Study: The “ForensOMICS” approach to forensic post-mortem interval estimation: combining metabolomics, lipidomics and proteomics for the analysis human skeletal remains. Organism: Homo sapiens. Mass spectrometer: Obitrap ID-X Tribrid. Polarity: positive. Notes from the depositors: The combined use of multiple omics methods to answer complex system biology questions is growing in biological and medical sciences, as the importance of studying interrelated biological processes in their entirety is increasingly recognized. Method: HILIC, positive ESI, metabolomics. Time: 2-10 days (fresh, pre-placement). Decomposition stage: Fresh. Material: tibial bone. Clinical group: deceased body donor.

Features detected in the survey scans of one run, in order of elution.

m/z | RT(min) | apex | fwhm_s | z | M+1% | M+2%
790.975 | 8.11 | 4.2e4 | 8 | 2 | 73 | -
666.392 | 8.11 | 4.2e4 | 9 | 2 | 61 | -
670.446 | 8.11 | 4.1e4 | 10 | - | - | -
600.354 | 8.11 | 4.0e4 | 7 | 3 | 81 | -
292.844 | 8.12 | 2.4e5 | 6 | - | - | -
497.235 | 8.12 | 1.4e5 | 10 | - | - | -
409.920 | 8.12 | 1.1e5 | 5 | - | - | -
208.013 | 8.12 | 8.1e4 | 5 | - | - | -
724.434 | 8.12 | 7.2e4 | 5 | 2 | 90 | -
880.572 | 8.12 | 7.0e4 | 4 | - | - | -
746.448 | 8.12 | 6.8e4 | 8 | 2 | 97 | -
458.769 | 8.13 | 3.4e5 | 5 | - | - | -
544.728 | 8.13 | 2.2e5 | 5 | - | - | -
453.209 | 8.13 | 1.8e5 | 10 | 1 | 23 | -
460.767 | 8.13 | 1.5e5 | 5 | - | - | -
442.795 | 8.13 | 1.4e5 | 6 | - | - | -
710.651 | 8.13 | 1.4e5 | 5 | - | - | -
178.086 | 8.13 | 1.3e5 | 5 | - | - | -
208.883 | 8.13 | 1.3e5 | 6 | - | - | -
626.691 | 8.13 | 1.3e5 | 5 | - | - | -
541.260 | 8.13 | 1.1e5 | 10 | - | - | -
794.612 | 8.13 | 1.1e5 | 5 | - | - | -
796.611 | 8.13 | 1.1e5 | 5 | - | - | -
712.650 | 8.13 | 1.1e5 | 4 | - | - | -
628.689 | 8.13 | 9.4e4 | 5 | - | - | -
528.754 | 8.13 | 9.4e4 | 6 | - | - | -
694.678 | 8.13 | 8.1e4 | 6 | - | - | -
124.922 | 8.13 | 8.1e4 | 5 | - | - | -
190.911 | 8.13 | 8.1e4 | 9 | - | - | -
946.561 | 8.13 | 7.8e4 | 4 | - | - | -
532.701 | 8.13 | 7.7e4 | 6 | - | - | -
146.105 | 8.13 | 7.6e4 | 5 | - | - | -
546.726 | 8.13 | 7.5e4 | 4 | - | - | -
878.573 | 8.13 | 7.2e4 | 4 | - | - | -
713.970 | 8.13 | 7.0e4 | 10 | 2 | 69 | -
862.599 | 8.13 | 6.7e4 | 5 | - | - | -
964.532 | 8.13 | 6.4e4 | 3 | - | - | -
374.808 | 8.13 | 6.1e4 | 5 | - | - | -
962.535 | 8.13 | 5.7e4 | 4 | - | - | -
696.676 | 8.13 | 5.3e4 | 5 | - | - | -
612.715 | 8.13 | 5.2e4 | 6 | - | - | -
661.802 | 8.13 | 4.9e4 | 5 | - | - | -
658.898 | 8.13 | 4.9e4 | 9 | 2 | 62 | -
688.406 | 8.13 | 4.7e4 | 7 | - | - | -
559.879 | 8.13 | 4.7e4 | 10 | 2 | 84 | -
114.091 | 8.13 | 4.6e4 | 5 | - | - | -
577.841 | 8.13 | 4.5e4 | 5 | 2 | 76 | -
592.357 | 8.13 | 4.4e4 | 9 | 2 | 71 | -
384.187 | 8.13 | 4.2e4 | 6 | - | - | -
393.946 | 8.13 | 4.1e4 | 8 | - | - | -
149.059 | 8.13 | 4.0e4 | 8 | - | - | -
409.183 | 8.14 | 1.7e5 | 11 | 1 | 20 | -
365.157 | 8.14 | 1.5e5 | 10 | - | - | -
321.130 | 8.14 | 1.1e5 | 10 | - | - | -
702.421 | 8.14 | 1.0e5 | 9 | 2 | 66 | -
610.716 | 8.14 | 1.0e5 | 6 | - | - | -
778.639 | 8.14 | 8.7e4 | 5 | - | - | -
233.078 | 8.14 | 8.6e4 | 8 | - | - | -
636.382 | 8.14 | 8.6e4 | 8 | 2 | 62 | -
647.931 | 8.14 | 7.5e4 | 9 | 2 | 61 | -
768.460 | 8.14 | 7.2e4 | 9 | 2 | 72 | -
680.910 | 8.14 | 6.8e4 | 8 | 2 | 45 | -
629.313 | 8.14 | 6.7e4 | 10 | 1 | 46 | -
669.944 | 8.14 | 6.6e4 | 9 | 1 | 42 | -
692.459 | 8.14 | 6.4e4 | 8 | - | - | -
131.117 | 8.14 | 6.2e4 | 5 | - | - | -
757.996 | 8.14 | 6.1e4 | 9 | - | - | -
780.637 | 8.14 | 6.0e4 | 5 | - | - | -
603.905 | 8.14 | 5.9e4 | 11 | 2 | 84 | -
581.891 | 8.14 | 5.7e4 | 6 | 2 | 48 | -
673.338 | 8.14 | 5.6e4 | 10 | - | - | -
864.597 | 8.14 | 5.6e4 | 5 | - | - | -
183.052 | 8.14 | 5.3e4 | 5 | - | - | -
397.813 | 8.14 | 5.0e4 | 7 | - | - | -
626.420 | 8.14 | 5.0e4 | 9 | - | - | -
633.915 | 8.14 | 4.8e4 | 6 | - | - | -
812.486 | 8.14 | 4.7e4 | 8 | 2 | 85 | -
834.500 | 8.14 | 4.7e4 | 6 | - | - | -
752.386 | 8.14 | 4.6e4 | 8 | 2 | 56 | -
644.380 | 8.14 | 4.5e4 | 8 | 2 | 58 | -
776.458 | 8.14 | 4.5e4 | 5 | - | - | -
611.902 | 8.14 | 4.5e4 | 10 | - | - | -
655.928 | 8.14 | 4.5e4 | 12 | 2 | 95 | -
925.619 | 8.14 | 4.4e4 | 6 | - | - | -
732.432 | 8.14 | 4.3e4 | 7 | 2 | 80 | -
780.510 | 8.14 | 4.2e4 | 12 | - | - | -
537.866 | 8.14 | 4.1e4 | 9 | - | - | -
526.756 | 8.15 | 1.9e5 | 6 | - | - | -
790.474 | 8.15 | 6.0e4 | 9 | - | - | -
448.740 | 8.15 | 4.2e4 | 5 | - | - | -
710.418 | 8.15 | 3.9e4 | 12 | 2 | 95 | -
274.872 | 8.16 | 3.0e5 | 8 | - | - | -
358.834 | 8.16 | 1.1e5 | 6 | - | - | -
594.743 | 8.16 | 8.8e4 | 3 | - | - | -
173.460 | 8.16 | 8.0e4 | 5 | - | - | -
277.104 | 8.16 | 7.3e4 | 10 | - | - | -
276.870 | 8.16 | 6.8e4 | 8 | - | - | -
426.821 | 8.16 | 6.4e4 | 6 | - | - | -
226.023 | 8.16 | 6.1e4 | 10 | - | - | -
444.793 | 8.16 | 5.8e4 | 6 | - | - | -
268.105 | 8.16 | 5.3e4 | 3 | - | - | -
354.816 | 8.16 | 4.6e4 | 8 | - | - | -
725.437 | 8.16 | 4.2e4 | 9 | - | - | -
291.850 | 8.16 | 4.1e4 | 5 | - | - | -
515.853 | 8.16 | 3.9e4 | 8 | - | - | -
510.782 | 8.17 | 5.3e4 | 8 | - | - | -
281.008 | 8.18 | 7.5e4 | 5 | - | - | -
758.498 | 8.18 | 4.8e4 | 10 | - | - | -
188.070 | 8.19 | 2.7e5 | 6 | - | - | -
205.096 | 8.19 | 1.9e5 | 6 | 1 | 15 | -
280.105 | 8.19 | 1.1e5 | 4 | - | - | -
258.898 | 8.20 | 5.9e4 | 5 | - | - | -
242.149 | 8.21 | 2.0e5 | 4 | 1 | 12 | -
577.742 | 8.22 | 6.0e4 | 11 | - | - | -
172.144 | 8.24 | 9.9e4 | 4 | - | - | -
242.925 | 8.24 | 4.3e4 | 11 | - | - | -
186.112 | 8.25 | 1.7e5 | 5 | - | - | -
414.198 | 8.25 | 5.4e4 | 5 | - | - | -
410.203 | 8.26 | 7.7e4 | 5 | - | - | -
203.138 | 8.27 | 2.1e5 | 5 | 1 | 8 | -
667.477 | 8.28 | 1.7e5 | 38 | - | - | -
813.570 | 8.28 | 1.1e5 | 11 | - | - | -
481.239 | 8.28 | 9.0e4 | 5 | 1 | 28 | -
513.386 | 8.28 | 7.6e4 | 13 | 1 | 24 | -
621.893 | 8.28 | 5.1e4 | 19 | - | - | -
172.096 | 8.28 | 5.0e4 | 5 | - | - | -
550.417 | 8.28 | 5.0e4 | 13 | - | - | -
727.023 | 8.28 | 4.8e4 | 7 | - | - | -
607.456 | 8.28 | 4.5e4 | 4 | - | - | -
640.534 | 8.28 | 4.3e4 | 10 | - | - | -
117.138 | 8.29 | 1.3e5 | 17 | - | - | -
645.966 | 8.29 | 1.2e5 | 28 | 1 | 15 | -
313.197 | 8.29 | 8.0e4 | 4 | - | - | -
836.085 | 8.29 | 6.6e4 | 19 | - | - | -
753.469 | 8.29 | 5.9e4 | 10 | - | - | -
731.958 | 8.29 | 4.5e4 | 5 | - | - | -
186.123 | 8.30 | 1.8e5 | 5 | - | - | -
131.117 | 8.30 | 7.8e4 | 2 | - | - | -
114.091 | 8.30 | 4.6e4 | 3 | - | - | -
126.054 | 8.32 | 2.6e5 | 27 | - | - | -
286.175 | 8.32 | 1.1e5 | 5 | - | - | -
187.126 | 8.32 | 4.3e4 | 9 | - | - | -
131.117 | 8.33 | 1.0e5 | 3 | - | - | -
216.134 | 8.35 | 6.0e4 | 5 | - | - | -
791.557 | 8.35 | 1.6e5 | 16 | - | - | -
726.522 | 8.35 | 1.1e5 | 12 | - | - | -
242.160 | 8.35 | 9.0e4 | 4 | - | - | -
537.675 | 8.35 | 7.9e4 | 11 | - | - | -
857.596 | 8.35 | 7.6e4 | 10 | - | - | -
756.532 | 8.35 | 6.9e4 | 3 | - | - | -
592.418 | 8.35 | 6.4e4 | 2 | - | - | -
554.057 | 8.35 | 6.4e4 | 6 | - | - | -
708.509 | 8.35 | 6.3e4 | 4 | 1 | 44 | -
477.309 | 8.35 | 6.1e4 | 21 | - | - | -
555.352 | 8.35 | 5.6e4 | 5 | - | - | -
842.022 | 8.35 | 5.1e4 | 2 | - | - | -
563.736 | 8.35 | 4.3e4 | 2 | - | - | -
345.212 | 8.35 | 4.1e4 | 3 | - | - | -
607.093 | 8.35 | 4.1e4 | 9 | - | - | -
920.684 | 8.35 | 4.1e4 | 10 | 1 | 58 | -
202.154 | 8.35 | 4.0e4 | 3 | - | - | -
964.711 | 8.35 | 4.0e4 | 10 | - | - | -
704.509 | 8.36 | 9.4e4 | 29 | - | - | -
106.086 | 8.36 | 5.9e4 | 5 | - | - | -
214.252 | 8.40 | 4.0e4 | 2 | - | - | -
534.051 | 8.41 | 3.9e4 | 16 | - | - | -
441.208 | 8.42 | 1.9e5 | 5 | 1 | 26 | -
176.139 | 8.42 | 1.8e5 | 5 | - | - | -
463.190 | 8.42 | 6.4e4 | 4 | - | - | -
592.752 | 8.42 | 4.4e4 | 24 | - | - | -
775.482 | 8.42 | 4.2e4 | 36 | - | - | -
379.248 | 8.42 | 4.1e4 | 6 | - | - | -
173.461 | 8.43 | 2.3e5 | 2 | - | - | -
156.041 | 8.43 | 1.1e5 | 3 | - | - | -
508.324 | 8.43 | 7.4e4 | 7 | - | - | -
117.723 | 8.43 | 6.2e4 | 5 | - | - | -
497.234 | 8.43 | 5.7e4 | 5 | - | - | -
164.920 | 8.43 | 5.4e4 | 5 | - | - | -
521.771 | 8.43 | 4.5e4 | 4 | - | - | -
170.125 | 8.43 | 4.5e4 | 9 | - | - | -
601.438 | 8.44 | 1.7e5 | 24 | - | - | -
117.725 | 8.44 | 1.4e5 | 5 | - | - | -
118.448 | 8.44 | 1.3e5 | 3 | - | - | -
777.542 | 8.44 | 9.5e4 | 19 | - | - | -
327.200 | 8.44 | 9.2e4 | 30 | - | - | -
216.145 | 8.44 | 7.2e4 | 7 | - | - | -
709.945 | 8.44 | 5.8e4 | 10 | 2 | 57 | -
690.493 | 8.44 | 5.2e4 | 21 | - | - | -
553.723 | 8.44 | 5.1e4 | 8 | - | - | -
596.710 | 8.44 | 5.1e4 | 14 | - | - | -
511.326 | 8.44 | 5.1e4 | 4 | - | - | -
483.877 | 8.44 | 4.7e4 | 6 | - | - | -
902.126 | 8.44 | 4.7e4 | 6 | - | - | -
611.386 | 8.44 | 4.5e4 | 6 | - | - | -
445.287 | 8.44 | 4.1e4 | 5 | - | - | -
557.913 | 8.45 | 9.6e4 | 18 | - | - | -
548.726 | 8.45 | 6.8e4 | 11 | - | - | -
800.057 | 8.45 | 6.7e4 | 5 | - | - | -
533.339 | 8.45 | 5.6e4 | 6 | - | - | -
643.906 | 8.45 | 5.3e4 | 12 | - | - | -
271.176 | 8.45 | 5.0e4 | 6 | - | - | -
400.182 | 8.45 | 4.8e4 | 3 | - | - | -
577.867 | 8.45 | 4.2e4 | 16 | - | - | -
578.077 | 8.45 | 4.1e4 | 20 | - | - | -
226.154 | 8.45 | 4.0e4 | 4 | - | - | -
126.054 | 8.46 | 2.2e5 | 25 | - | - | -
432.279 | 8.47 | 3.1e5 | 43 | 1 | 24 | -
726.020 | 8.47 | 2.8e5 | 38 | - | - | -
388.254 | 8.47 | 2.6e5 | 43 | - | - | -
623.451 | 8.47 | 2.3e5 | 24 | 2 | 91 | -
660.483 | 8.47 | 1.8e5 | 5 | - | - | -
564.357 | 8.47 | 1.8e5 | 43 | 1 | 27 | -
372.259 | 8.47 | 1.4e5 | 20 | - | - | -
814.072 | 8.47 | 1.4e5 | 25 | - | - | -
734.018 | 8.47 | 1.3e5 | 17 | 2 | 53 | -
748.535 | 8.47 | 1.3e5 | 5 | - | - | -
755.529 | 8.47 | 1.2e5 | 29 | - | - | -
284.206 | 8.47 | 1.2e5 | 8 | - | - | -
665.417 | 8.47 | 1.1e5 | 18 | 2 | 59 | -
173.462 | 8.47 | 1.0e5 | 4 | - | - | -
594.443 | 8.47 | 9.5e4 | 38 | - | - | -
835.584 | 8.47 | 9.5e4 | 24 | - | - | -
535.399 | 8.47 | 9.3e4 | 44 | 1 | 31 | -
696.436 | 8.47 | 8.8e4 | 19 | - | - | -
731.457 | 8.47 | 8.7e4 | 5 | - | - | -
904.690 | 8.47 | 8.2e4 | 21 | - | - | -
687.932 | 8.47 | 8.2e4 | 13 | - | - | -
493.649 | 8.47 | 8.1e4 | 5 | - | - | -
354.213 | 8.47 | 7.6e4 | 5 | - | - | -
599.880 | 8.47 | 6.5e4 | 7 | - | - | -
814.574 | 8.47 | 6.3e4 | 15 | - | - | -
740.462 | 8.47 | 6.2e4 | 8 | - | - | -
797.495 | 8.47 | 5.4e4 | 15 | 2 | 70 | -
539.048 | 8.47 | 5.3e4 | 7 | - | - | -
491.874 | 8.47 | 5.2e4 | 5 | - | - | -
728.586 | 8.47 | 5.2e4 | 21 | - | - | -
200.113 | 8.47 | 4.8e4 | 4 | - | - | -
705.010 | 8.47 | 4.7e4 | 2 | - | - | -
843.580 | 8.47 | 4.4e4 | 14 | - | - | -
841.521 | 8.47 | 4.4e4 | 7 | - | - | -
695.510 | 8.47 | 4.2e4 | 4 | - | - | -
430.263 | 8.47 | 4.1e4 | 5 | - | - | -
371.227 | 8.47 | 4.0e4 | 9 | - | - | -
596.376 | 8.50 | 6.2e4 | 8 | - | - | -
799.555 | 8.52 | 5.5e4 | 12 | - | - | -
703.505 | 8.53 | 3.2e5 | 44 | - | - | -
476.305 | 8.53 | 2.9e5 | 17 | - | - | -
748.033 | 8.53 | 2.0e5 | 25 | - | - | -
769.544 | 8.53 | 1.9e5 | 38 | - | - | -
689.490 | 8.53 | 1.8e5 | 5 | - | - | -
344.227 | 8.53 | 1.6e5 | 44 | - | - | -
792.059 | 8.53 | 1.5e5 | 8 | - | - | -
711.503 | 8.53 | 1.5e5 | 38 | - | - | -
328.232 | 8.53 | 1.3e5 | 20 | - | - | -
682.495 | 8.53 | 1.2e5 | 26 | - | - | -
616.457 | 8.53 | 1.2e5 | 12 | 2 | 45 | -
643.404 | 8.53 | 1.1e5 | 14 | - | - | -
652.410 | 8.53 | 9.7e4 | 38 | 1 | 44 | -
200.139 | 8.53 | 8.3e4 | 3 | - | - | -
621.391 | 8.53 | 8.2e4 | 8 | - | - | -
521.334 | 8.53 | 7.5e4 | 3 | - | - | -
460.311 | 8.53 | 6.9e4 | 29 | - | - | -
775.984 | 8.53 | 6.7e4 | 3 | - | - | -
948.716 | 8.53 | 6.5e4 | 31 | - | - | -
567.360 | 8.53 | 6.2e4 | 3 | - | - | -
512.245 | 8.53 | 6.2e4 | 3 | - | - | -
599.378 | 8.53 | 6.1e4 | 21 | - | - | -
646.467 | 8.53 | 5.8e4 | 9 | - | - | -
816.638 | 8.53 | 5.8e4 | 33 | - | - | -
523.000 | 8.53 | 5.7e4 | 21 | 3 | 107 | -
788.607 | 8.53 | 5.5e4 | 3 | - | - | -
879.609 | 8.53 | 5.5e4 | 2 | - | - | -
772.612 | 8.53 | 5.4e4 | 21 | - | - | -
244.165 | 8.53 | 5.0e4 | 4 | - | - | -
596.711 | 8.53 | 5.0e4 | 3 | - | - | -
784.487 | 8.53 | 4.7e4 | 26 | - | - | -
580.427 | 8.53 | 4.6e4 | 3 | - | - | -
164.070 | 8.53 | 4.6e4 | 3 | - | - | -
607.093 | 8.53 | 4.6e4 | 9 | - | - | -
609.386 | 8.53 | 4.2e4 | 7 | - | - | -
901.623 | 8.53 | 4.2e4 | 6 | - | - | -
549.061 | 8.53 | 4.1e4 | 16 | - | - | -
506.391 | 8.53 | 4.0e4 | 5 | - | - | -
609.297 | 8.57 | 5.8e4 | 5 | - | - | -
345.144 | 8.57 | 5.3e4 | 4 | - | - | -
504.337 | 8.57 | 4.9e4 | 17 | - | - | -
667.979 | 8.58 | 1.5e5 | 21 | - | - | -
608.383 | 8.58 | 1.2e5 | 31 | - | - | -
125.986 | 8.58 | 1.0e5 | 31 | - | - | -
538.260 | 8.58 | 9.1e4 | 4 | - | - | -
753.970 | 8.58 | 7.0e4 | 2 | - | - | -
538.009 | 8.58 | 6.9e4 | 2 | - | - | -
523.334 | 8.58 | 6.5e4 | 3 | - | - | -
819.508 | 8.58 | 6.1e4 | 2 | 2 | 56 | -
423.274 | 8.58 | 5.7e4 | 6 | - | - | -
494.810 | 8.58 | 5.5e4 | 7 | - | - | -
567.025 | 8.58 | 5.4e4 | 3 | - | - | -
583.282 | 8.58 | 5.1e4 | 3 | - | - | -
552.685 | 8.58 | 5.0e4 | 14 | - | - | -
215.138 | 8.58 | 4.8e4 | 6 | - | - | -
682.997 | 8.58 | 4.1e4 | 2 | - | - | -
821.567 | 8.62 | 5.1e4 | 6 | - | - | -
230.157 | 8.63 | 1.3e5 | 15 | - | - | -
342.212 | 8.63 | 6.3e4 | 8 | - | - | -
163.109 | 8.64 | 4.9e4 | 6 | - | - | -
189.123 | 8.65 | 6.8e4 | 5 | - | - | -
836.586 | 8.65 | 4.3e4 | 16 | - | - | -
162.120 | 8.67 | 8.1e4 | 5 | - | - | -
552.350 | 8.68 | 6.3e4 | 9 | - | - | -
245.160 | 8.68 | 4.8e4 | 4 | - | - | -
145.097 | 8.69 | 3.4e5 | 29 | - | - | -
747.532 | 8.69 | 3.0e5 | 8 | - | - | -
725.519 | 8.69 | 2.9e5 | 24 | - | - | -
637.968 | 8.69 | 2.5e5 | 8 | 2 | 47 | -
681.994 | 8.69 | 2.5e5 | 12 | - | - | -
117.138 | 8.69 | 2.1e5 | 23 | - | - | -
520.331 | 8.69 | 2.1e5 | 38 | - | - | -
770.046 | 8.69 | 1.8e5 | 24 | 1 | 26 | -
712.005 | 8.69 | 1.5e5 | 3 | - | - | -
385.171 | 8.69 | 1.4e5 | 2 | - | - | -
733.516 | 8.69 | 1.4e5 | 9 | - | - | -
689.991 | 8.69 | 1.2e5 | 38 | - | - | -
579.926 | 8.69 | 9.2e4 | 39 | - | - | -
416.285 | 8.69 | 8.9e4 | 19 | - | - | -
572.431 | 8.69 | 8.5e4 | 3 | - | - | -
687.430 | 8.69 | 8.5e4 | 5 | - | - | -
192.138 | 8.69 | 8.2e4 | 60 | - | - | -
992.743 | 8.69 | 8.2e4 | 3 | 1 | 40 | -
709.443 | 8.69 | 8.1e4 | 9 | - | - | -
756.030 | 8.69 | 8.1e4 | 9 | - | - | -
240.180 | 8.69 | 8.0e4 | 26 | - | - | -
548.392 | 8.69 | 7.9e4 | 4 | - | - | -
117.102 | 8.69 | 7.8e4 | 3 | - | - | -
173.461 | 8.69 | 7.8e4 | 3 | - | - | -
775.984 | 8.69 | 7.8e4 | 2 | - | - | -
770.548 | 8.69 | 7.6e4 | 24 | 2 | 63 | -
860.664 | 8.69 | 7.6e4 | 3 | - | - | -
563.067 | 8.69 | 7.4e4 | 2 | - | - | -
778.043 | 8.69 | 7.1e4 | 3 | - | - | -
157.097 | 8.69 | 6.6e4 | 4 | - | - | -
858.098 | 8.69 | 6.6e4 | 3 | 2 | 74 | -
792.560 | 8.69 | 6.2e4 | 8 | - | - | -
231.181 | 8.69 | 6.1e4 | 5 | - | - | -
581.701 | 8.69 | 6.0e4 | 3 | - | - | -
169.169 | 8.69 | 5.9e4 | 26 | - | - | -
577.365 | 8.69 | 5.4e4 | 8 | - | - | -
127.086 | 8.69 | 5.3e4 | 30 | - | - | -
383.228 | 8.69 | 5.3e4 | 6 | 1 | 38 | -
159.112 | 8.69 | 5.2e4 | 4 | - | - | -
880.112 | 8.69 | 5.2e4 | 3 | - | - | -
100.075 | 8.69 | 5.1e4 | 3 | - | - | -
708.509 | 8.69 | 4.8e4 | 24 | 1 | 57 | -
876.659 | 8.69 | 4.6e4 | 9 | - | - | -
721.505 | 8.69 | 4.5e4 | 16 | - | - | -
568.734 | 8.69 | 4.5e4 | 3 | - | - | -
905.693 | 8.69 | 4.5e4 | 3 | - | - | -
749.035 | 8.69 | 4.5e4 | 6 | - | - | -
842.022 | 8.69 | 4.1e4 | 3 | - | - | -
640.402 | 8.69 | 4.0e4 | 4 | - | - | -
115.086 | 8.70 | 1.7e5 | 5 | - | - | -
113.107 | 8.70 | 1.4e5 | 3 | - | - | -
505.389 | 8.70 | 1.0e5 | 10 | - | - | -
800.057 | 8.70 | 5.2e4 | 3 | 2 | 50 | -
822.069 | 8.70 | 4.3e4 | 7 | - | - | -
339.202 | 8.77 | 6.8e4 | 9 | - | - | -
138.054 | 8.78 | 1.4e5 | 4 | - | - | -
125.986 | 8.78 | 1.0e5 | 14 | - | - | -
186.087 | 8.78 | 6.4e4 | 4 | - | - | -
356.228 | 8.78 | 4.0e4 | 6 | - | - | -
150.058 | 8.79 | 1.0e5 | 5 | - | - | -
257.160 | 8.79 | 8.9e4 | 4 | - | - | -
537.675 | 8.79 | 7.0e4 | 5 | - | - | -
607.093 | 8.79 | 6.6e4 | 5 | - | - | -
133.031 | 8.79 | 6.5e4 | 5 | - | - | -
400.182 | 8.79 | 6.3e4 | 4 | - | - | -
220.934 | 8.79 | 6.2e4 | 28 | - | - | -
175.118 | 8.79 | 5.0e4 | 4 | - | - | -
425.250 | 8.79 | 4.8e4 | 5 | - | - | -
447.232 | 8.79 | 3.9e4 | 6 | - | - | -
231.181 | 8.82 | 8.3e4 | 4 | - | - | -
242.149 | 8.84 | 5.7e4 | 6 | - | - | -
303.883 | 8.85 | 4.4e4 | 9 | - | - | -
272.160 | 8.86 | 1.0e5 | 5 | - | - | -
223.107 | 8.86 | 4.3e4 | 4 | - | - | -
288.921 | 8.89 | 1.2e5 | 6 | - | - | -
421.855 | 8.89 | 4.5e4 | 2 | - | - | -
353.868 | 8.89 | 4.0e4 | 11 | - | - | -
218.919 | 8.89 | 3.9e4 | 5 | - | - | -
281.904 | 8.90 | 3.2e5 | 3 | - | - | -
349.891 | 8.90 | 2.0e5 | 3 | - | - | -
417.879 | 8.90 | 1.7e5 | 3 | - | - | -
173.460 | 8.90 | 1.2e5 | 3 | - | - | -
216.922 | 8.90 | 9.1e4 | 20 | - | - | -
306.893 | 8.90 | 8.3e4 | 5 | - | - | -
534.805 | 8.90 | 8.0e4 | 2 | - | - | -
485.866 | 8.90 | 5.6e4 | 3 | - | - | -
602.792 | 8.90 | 5.5e4 | 2 | - | - | -
424.896 | 8.90 | 4.5e4 | 3 | - | - | -
492.883 | 8.90 | 3.9e4 | 5 | - | - | -
553.852 | 8.91 | 1.4e5 | 3 | - | - | -
